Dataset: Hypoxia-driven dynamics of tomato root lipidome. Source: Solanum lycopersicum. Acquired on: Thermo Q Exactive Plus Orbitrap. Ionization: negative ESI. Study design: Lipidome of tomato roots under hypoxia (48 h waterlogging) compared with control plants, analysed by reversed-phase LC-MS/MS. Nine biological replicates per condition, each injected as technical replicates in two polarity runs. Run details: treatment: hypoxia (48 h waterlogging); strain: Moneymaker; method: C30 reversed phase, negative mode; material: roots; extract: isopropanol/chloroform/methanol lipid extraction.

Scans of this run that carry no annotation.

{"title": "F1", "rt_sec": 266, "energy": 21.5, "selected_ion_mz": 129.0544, "peakList": [[70.0251,20],[70.0292,100],[84.9838,13],[85.0279,35],[95.9873,13],[99.9242,44],[101.0226,16],[129.0542,26]]}

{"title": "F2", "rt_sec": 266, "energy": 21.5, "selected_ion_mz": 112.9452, "peakList": [[68.9942,100]]}

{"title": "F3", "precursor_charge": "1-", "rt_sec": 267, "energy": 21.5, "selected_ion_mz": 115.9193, "peakList": [[99.9243,11],[115.9193,100]]}

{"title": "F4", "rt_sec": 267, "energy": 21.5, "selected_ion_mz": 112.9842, "peakList": [[68.9942,100],[112.9841,10]]}

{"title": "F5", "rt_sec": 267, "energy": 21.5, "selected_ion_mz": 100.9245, "peakList": [[83.9292,2],[100.9246,100]]}

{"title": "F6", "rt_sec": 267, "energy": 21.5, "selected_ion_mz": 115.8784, "peakList": [[99.9243,100]]}

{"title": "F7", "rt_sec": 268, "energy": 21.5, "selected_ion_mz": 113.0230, "peakList": [[68.9942,100]]}

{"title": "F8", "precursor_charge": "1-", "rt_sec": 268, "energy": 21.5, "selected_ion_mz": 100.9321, "peakList": [[70.9202,1],[70.9245,1],[100.9321,100]]}

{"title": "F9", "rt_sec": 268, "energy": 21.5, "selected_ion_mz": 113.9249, "peakList": [[68.9942,16],[69.9976,15],[70.0283,1],[97.9299,10],[113.9248,100]]}

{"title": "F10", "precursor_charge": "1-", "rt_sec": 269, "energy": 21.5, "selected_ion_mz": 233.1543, "peakList": [[83.0486,2],[97.0638,1],[159.0650,1],[233.1541,100]]}

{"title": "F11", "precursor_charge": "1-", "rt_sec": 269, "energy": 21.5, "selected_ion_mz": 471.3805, "peakList": [[69.9308,11],[77.0232,11],[102.0545,100],[146.0320,10],[259.1862,10],[298.1360,12],[367.3708,13]]}

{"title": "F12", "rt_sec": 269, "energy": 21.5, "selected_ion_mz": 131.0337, "peakList": [[59.9119,4],[85.0645,10],[87.0436,29],[98.9379,6],[99.9242,34],[113.9248,100],[131.0336,12]]}

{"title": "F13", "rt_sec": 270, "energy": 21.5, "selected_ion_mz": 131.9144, "peakList": [[99.9243,9],[100.9321,6],[115.9193,100]]}

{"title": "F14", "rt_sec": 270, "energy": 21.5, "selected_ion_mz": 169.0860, "peakList": [[57.0638,4],[62.0343,5],[71.0487,10],[97.0642,8],[125.0959,100],[134.8927,4],[141.0914,4],[169.0859,45]]}

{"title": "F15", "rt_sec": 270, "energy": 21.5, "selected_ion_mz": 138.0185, "peakList": [[54.0408,5],[71.0619,19],[105.9558,5],[108.0202,10],[138.0183,100]]}

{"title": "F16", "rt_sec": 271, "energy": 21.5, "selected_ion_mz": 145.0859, "peakList": [[70.0741,10],[99.9242,9],[100.9321,76],[101.9321,9],[115.9193,100],[116.9192,10],[116.9271,5]]}

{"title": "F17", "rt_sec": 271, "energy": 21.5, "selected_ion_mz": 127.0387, "peakList": [[77.9460,34],[83.0486,100],[88.1076,29],[95.0312,35],[101.0143,33],[105.9300,35],[127.0391,40]]}

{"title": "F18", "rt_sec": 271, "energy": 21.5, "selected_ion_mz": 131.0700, "peakList": [[85.0282,4],[85.0645,10],[87.0436,67],[98.9379,6],[99.9243,46],[111.9686,4],[113.0226,10],[113.9248,100],[131.0700,25]]}

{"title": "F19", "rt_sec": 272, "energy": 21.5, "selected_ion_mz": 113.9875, "peakList": [[68.9942,96],[69.9976,100],[94.0577,5],[97.9297,73],[113.9877,17]]}

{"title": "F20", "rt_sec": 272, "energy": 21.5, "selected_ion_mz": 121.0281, "peakList": [[94.0284,5],[121.0281,100]]}

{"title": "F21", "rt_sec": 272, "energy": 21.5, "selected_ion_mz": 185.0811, "peakList": [[78.0516,6],[99.9241,16],[111.8409,6],[117.9273,7],[123.0792,8],[125.0956,16],[140.8985,22],[141.0908,100],[156.8933,33],[185.0813,46]]}

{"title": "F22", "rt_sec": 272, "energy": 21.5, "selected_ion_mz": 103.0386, "peakList": [[57.0329,42],[59.0123,10],[86.8739,11],[99.9241,23],[100.9244,100],[103.0385,44]]}

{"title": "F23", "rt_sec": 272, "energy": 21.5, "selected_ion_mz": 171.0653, "peakList": [[115.9194,8],[127.0750,100],[127.1116,18],[171.0653,30]]}

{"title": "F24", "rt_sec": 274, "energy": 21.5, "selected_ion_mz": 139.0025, "peakList": [[56.1257,21],[70.4684,100],[70.4727,80],[75.6059,22],[76.8647,21],[89.8380,22],[111.0074,88],[137.2293,23],[139.0027,68]]}

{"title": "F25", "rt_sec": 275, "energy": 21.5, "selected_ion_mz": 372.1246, "peakList": [[99.9241,74],[100.9325,15],[115.9194,32],[116.9271,7],[144.9221,35],[200.8583,20],[212.9102,18],[213.9167,9],[327.1270,100]]}

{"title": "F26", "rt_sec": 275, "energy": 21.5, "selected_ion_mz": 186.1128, "peakList": [[57.0714,3],[75.0527,2],[82.0968,2],[125.0958,63],[139.8883,4],[142.0939,5],[142.8970,6],[158.8917,4],[186.1126,100]]}

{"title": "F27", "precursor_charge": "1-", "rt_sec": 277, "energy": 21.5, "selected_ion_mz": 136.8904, "peakList": [[93.0332,10],[94.0284,2],[136.8905,100]]}

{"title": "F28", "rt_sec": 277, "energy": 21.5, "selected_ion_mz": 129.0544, "peakList": [[85.0277,95],[99.9242,100],[101.0227,41],[129.0546,66]]}

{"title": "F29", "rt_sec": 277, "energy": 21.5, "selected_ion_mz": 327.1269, "peakList": [[71.0967,6],[75.0071,6],[83.0486,2],[115.9190,2],[116.9271,12],[171.1864,1],[241.1422,2],[283.1382,2],[315.1268,1],[327.1269,100]]}

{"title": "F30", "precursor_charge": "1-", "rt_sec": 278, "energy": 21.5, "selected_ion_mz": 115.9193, "peakList": [[70.4463,3],[99.9243,10],[115.9193,100]]}
